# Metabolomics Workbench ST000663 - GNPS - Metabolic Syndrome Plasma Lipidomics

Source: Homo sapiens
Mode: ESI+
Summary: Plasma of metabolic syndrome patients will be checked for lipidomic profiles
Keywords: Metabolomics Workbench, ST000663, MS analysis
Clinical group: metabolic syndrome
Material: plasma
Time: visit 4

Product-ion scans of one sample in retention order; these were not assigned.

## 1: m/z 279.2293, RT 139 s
strong (>30%): 98.9759 149.0230 158.9965 159.0330 201.0458
medium (5-30%): 116.9870 177.0072 177.0456 205.0863 219.0175 219.0536 279.2298
weak (<5%): 237.0587

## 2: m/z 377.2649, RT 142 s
strong (>30%): 256.9638 377.2668
medium (5-30%): 274.9740
weak (<5%): 98.9762 149.0214 196.9181 214.9511

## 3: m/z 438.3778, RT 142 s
strong (>30%): 239.1471 421.3455
medium (5-30%): 59.0609 89.0610 89.0647 125.0993 133.0879 149.0215 177.1114 195.1210 257.9680 378.2010 421.2595 421.3673

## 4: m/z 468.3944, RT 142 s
strong (>30%): 283.1726 415.3564 433.3686 451.3771
medium (5-30%): 89.0629 95.0913 175.1550 177.1142 283.1588 389.3411 397.3421 405.3719

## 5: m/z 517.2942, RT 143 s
strong (>30%): 223.0501 237.1688 279.1127 297.1267 405.1268 461.1897
medium (5-30%): 119.0862 159.0851 215.1408 235.1463 242.1030
weak (<5%): 353.1937

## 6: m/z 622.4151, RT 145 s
strong (>30%): 104.1085 184.0745 447.2222 503.2419 506.2890 562.3146
medium (5-30%): 162.9446 180.9570 443.2243 459.2287 465.2359 477.2208 510.7734 524.3045 524.3699 563.2620 620.3401
weak (<5%): 296.0531

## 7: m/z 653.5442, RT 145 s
strong (>30%): 653.5404
medium (5-30%): 59.0641 636.2825 636.3608
weak (<5%): 184.0706 185.0801 242.2138 373.1767 524.3675 546.3495 563.3550

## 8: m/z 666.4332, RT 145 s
strong (>30%): 666.4291
medium (5-30%): 184.0733 562.3119 606.3667
weak (<5%): 503.2415 506.2873 506.2964 526.3763 608.4014 631.4307

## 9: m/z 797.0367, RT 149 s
strong (>30%): 797.0378
medium (5-30%): 524.3715 546.3521
weak (<5%): 104.1077 184.0739 487.2762 506.3575 535.3528 626.3046

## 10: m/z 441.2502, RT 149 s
strong (>30%): 321.2101
medium (5-30%): 339.2204 381.2319

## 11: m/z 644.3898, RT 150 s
strong (>30%): 585.3133 644.3844
medium (5-30%): 461.3222
weak (<5%): 439.3400 546.3430 584.3240

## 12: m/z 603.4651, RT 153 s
strong (>30%): 321.2096 339.2210 603.4642

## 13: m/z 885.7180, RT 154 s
strong (>30%): 321.2101 603.4637
medium (5-30%): 339.2200 885.7250

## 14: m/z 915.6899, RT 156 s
strong (>30%): 633.4401
medium (5-30%): 279.0937 915.6885
weak (<5%): 637.2980

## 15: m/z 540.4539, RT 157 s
strong (>30%): 480.2018 505.4205 523.4268 540.4470
medium (5-30%): 89.0616 133.0878 177.1175 249.2221 327.2004 389.3403 420.1432 441.4091 451.3952 469.3973 479.2051 487.4182 498.2171 505.4489

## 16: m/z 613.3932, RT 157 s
strong (>30%): 279.2312 378.2002 540.3054 559.4750 578.4811 596.4950
medium (5-30%): 219.1803 297.2408 392.3565 405.3777 406.3681 466.2409 484.2499 540.3242 553.2458 560.4661 577.4901 595.4705

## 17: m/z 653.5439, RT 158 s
strong (>30%): 581.2428 637.3072 653.5504
medium (5-30%): 59.0631 184.0725 185.0782 321.2150 355.2108 371.2289 525.1902 581.2637 593.4609 635.2273 636.2753 636.3999 637.2855
weak (<5%): 322.2122

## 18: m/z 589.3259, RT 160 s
strong (>30%): 589.3212
medium (5-30%): 59.0630 443.2064
weak (<5%): 467.1984

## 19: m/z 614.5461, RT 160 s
strong (>30%): 281.2474 299.2559 317.2667 561.4860 579.4958 597.5090
medium (5-30%): 135.1163 183.1341 193.1622 245.2253 263.2404 279.2315 280.2328 423.3706 437.3563 485.2533 533.4818 541.3166

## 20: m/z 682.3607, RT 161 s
strong (>30%): 682.3604
medium (5-30%): 525.1743 581.2413 637.3055
weak (<5%): 525.1586 637.3400 659.2564 659.2773 659.3144

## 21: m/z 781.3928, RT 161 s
strong (>30%): 764.3677
medium (5-30%): 708.3048 781.3937
weak (<5%): 369.1842

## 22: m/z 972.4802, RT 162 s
strong (>30%): 637.3052
medium (5-30%): 581.2420 654.3318 972.4832

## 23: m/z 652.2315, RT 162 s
strong (>30%): 184.0695
medium (5-30%): 321.2144 637.3000

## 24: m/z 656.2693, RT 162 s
strong (>30%): 583.2485 639.3115
medium (5-30%): 526.1833 527.1841 582.2452 638.3084

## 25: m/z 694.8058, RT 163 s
strong (>30%): 579.5323 694.8028
medium (5-30%): 581.2453 634.4484 637.2978 656.2815 677.4924 686.2979
weak (<5%): 184.0763

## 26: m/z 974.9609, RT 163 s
strong (>30%): 637.3030 638.3077 639.3126 659.2874 974.9634
medium (5-30%): 337.2924 338.2955 581.2438 582.2445 583.2542 640.3117 643.3137 644.3166 654.3262 655.3346 661.3181 662.3251

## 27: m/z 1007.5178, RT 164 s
strong (>30%): 637.3036 724.4119
medium (5-30%): 88.1129 581.2473 638.3096 654.3300 659.2923 947.5148
weak (<5%): 654.3517 735.2614

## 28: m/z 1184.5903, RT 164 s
strong (>30%): 531.2740 1184.5979
medium (5-30%): 397.2032 548.2999 637.3060

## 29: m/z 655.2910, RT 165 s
strong (>30%): 582.2454 638.3075
medium (5-30%): 525.1781 526.1828 581.2418 637.3046

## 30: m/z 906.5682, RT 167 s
strong (>30%): 270.2795 637.3075 906.5751
medium (5-30%): 581.2413
weak (<5%): 525.1846 582.2463 639.3157

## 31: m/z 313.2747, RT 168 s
strong (>30%): 91.0549 149.0234 313.2740
medium (5-30%): 205.0887
weak (<5%): 57.0731 97.0661 141.0725 147.1117 257.2416 257.2507 277.2207

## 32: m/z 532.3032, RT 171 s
strong (>30%): 119.0861 120.0891 237.1637
medium (5-30%): 133.0645 134.0688 263.1294 264.1288 279.1203 397.2006 398.2030 412.1865 473.3012 515.2849
weak (<5%): 235.1514 308.1259 411.1803

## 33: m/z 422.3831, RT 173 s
strong (>30%): 319.2834 422.3829
medium (5-30%): 89.0600 133.0857 151.0958 301.2756 387.3254 405.3549
weak (<5%): 405.2834

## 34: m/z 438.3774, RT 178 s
strong (>30%): 89.0617 133.0847 239.1505 438.3729
medium (5-30%): 149.0211 177.1114 256.9653 257.9871 403.3183 403.3650 421.2562 421.3460

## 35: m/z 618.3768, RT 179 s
strong (>30%): 88.1133 618.3746
medium (5-30%): 531.2684 582.4261 600.4401
weak (<5%): 88.0742 119.0862 441.3113 512.2256 582.4406

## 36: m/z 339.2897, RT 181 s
strong (>30%): 98.9761 158.9960 219.0175 256.9678
medium (5-30%): 114.9600 159.0311 172.9452 177.0053 219.0548 219.0893 237.0424 279.0726 321.2636
weak (<5%): 133.0985

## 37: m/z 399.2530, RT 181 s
strong (>30%): 338.9636 399.2531
medium (5-30%): 199.0766 214.9654 255.1363 256.9689 299.1598 339.2144 356.9720 381.3215
weak (<5%): 59.0592 101.0971 274.9804

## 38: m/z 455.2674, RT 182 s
strong (>30%): 321.2061 335.2282 395.2257
medium (5-30%): 321.2264 339.2130 353.2374 395.2523

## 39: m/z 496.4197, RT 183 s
strong (>30%): 184.0736 283.1756 496.4182
medium (5-30%): 88.1141 89.0627 133.0880 235.1454 443.3679 461.4009 478.3249 479.2482 479.3131 479.3972
weak (<5%): 104.1045 177.1147 311.8921 313.3219 355.3130

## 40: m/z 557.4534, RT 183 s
strong (>30%): 356.0713 357.0691 358.0705 372.1006 373.0991 374.1031 557.4487
medium (5-30%): 223.0653 224.0604 225.0609 268.9918 282.0516 283.0503 284.0574 299.0709 371.1064 448.1267 540.1398

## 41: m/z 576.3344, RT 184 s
strong (>30%): 119.0854 531.2737 576.3317
medium (5-30%): 147.1188 263.1334 307.1232 397.1977 433.1530 434.1561 559.3199 559.3923
weak (<5%): 133.0680

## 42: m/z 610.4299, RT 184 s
strong (>30%): 151.0750 417.3737 610.4276
medium (5-30%): 175.0757 355.0663 441.3704 482.3786 557.3795 593.3993
weak (<5%): 217.0858

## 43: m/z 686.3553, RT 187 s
strong (>30%): 613.2701 669.3392
medium (5-30%): 369.1748 557.1992 613.2412 669.2989 669.3124
weak (<5%): 223.0647

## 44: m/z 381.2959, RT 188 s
strong (>30%): 381.3001
medium (5-30%): 172.9452 260.9590 321.2094 321.2236 323.2251
weak (<5%): 88.1178 112.9223 214.9533 214.9853 261.0230 276.9931 278.9944

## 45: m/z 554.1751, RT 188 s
strong (>30%): 355.0704 371.0991
medium (5-30%): 223.0644 225.0387 266.9975 281.0520 382.1362 519.1288
weak (<5%): 207.0312

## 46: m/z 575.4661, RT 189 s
strong (>30%): 575.4633
medium (5-30%): 59.0626 161.1327 557.4661
weak (<5%): 119.0926 163.1152 163.1396 277.2151 321.2617 361.1290 447.3377 475.3764

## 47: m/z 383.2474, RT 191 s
strong (>30%): 323.2253 341.2356
medium (5-30%): 383.2472

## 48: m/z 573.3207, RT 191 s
strong (>30%): 161.1338 573.3228
medium (5-30%): 119.0829 119.0949 133.0691 133.1003 142.0730 175.1095 263.1320 305.1703

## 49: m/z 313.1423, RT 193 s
strong (>30%): 91.0544 149.0242 205.0914

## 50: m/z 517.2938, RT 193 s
strong (>30%): 119.0874 237.1612 397.1990
medium (5-30%): 220.1195 235.1450 235.1631 235.1820 323.2231 397.2413 407.1494 473.3562 481.1906 517.2864 517.3008

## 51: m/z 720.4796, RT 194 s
strong (>30%): 720.4803
medium (5-30%): 184.0721

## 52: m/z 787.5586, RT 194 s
strong (>30%): 443.2669 727.5374 787.5580
medium (5-30%): 309.2091 327.2224 383.2466 401.2569 635.4885 653.5049 667.5176

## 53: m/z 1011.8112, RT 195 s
strong (>30%): 667.5169 1011.8085
medium (5-30%): 727.5356

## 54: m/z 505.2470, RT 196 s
strong (>30%): 197.0555 445.2669 449.1884 505.2467
medium (5-30%): 147.0193 161.0408 179.0463 215.0833 243.0160 271.1430 309.2032 311.2045 323.2209 325.2321 341.2451 342.2413 384.2528 431.1769

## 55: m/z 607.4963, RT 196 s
strong (>30%): 323.2276 341.2356 607.4930
medium (5-30%): 487.2133
weak (<5%): 359.2510

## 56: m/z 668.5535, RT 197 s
strong (>30%): 309.2140 310.2215 323.2271 324.2293 341.2337 342.2379 608.4916
medium (5-30%): 309.1995 383.2520 383.2631 384.2575 608.1835
weak (<5%): 323.1119 627.1058

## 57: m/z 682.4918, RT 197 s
strong (>30%): 682.4913
medium (5-30%): 324.1890 327.2800 337.2562 338.1983 338.2686 664.4368 664.4778
weak (<5%): 119.0826 356.1994

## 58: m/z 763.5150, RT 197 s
strong (>30%): 763.5181
medium (5-30%): 309.2125 327.2258 383.2504 401.2521 475.2913 635.4897 653.5007 667.5222 727.5288 727.5583
weak (<5%): 327.2057 419.2113 419.2294 419.2645 419.2958 703.4383

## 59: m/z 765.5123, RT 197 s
strong (>30%): 705.4600 765.5076
medium (5-30%): 309.2195 327.2162 328.2445 401.2617 421.2083 421.3395 421.3708 481.1886 481.2232 499.2209 635.4767 727.5115 727.5456
weak (<5%): 367.2847 580.5535 653.4796

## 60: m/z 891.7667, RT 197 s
strong (>30%): 323.2253 607.4956 831.5206
medium (5-30%): 341.2355 547.4582 605.5673 625.4987 787.5184 795.4988 813.4905 874.4064 891.7676
weak (<5%): 607.4354
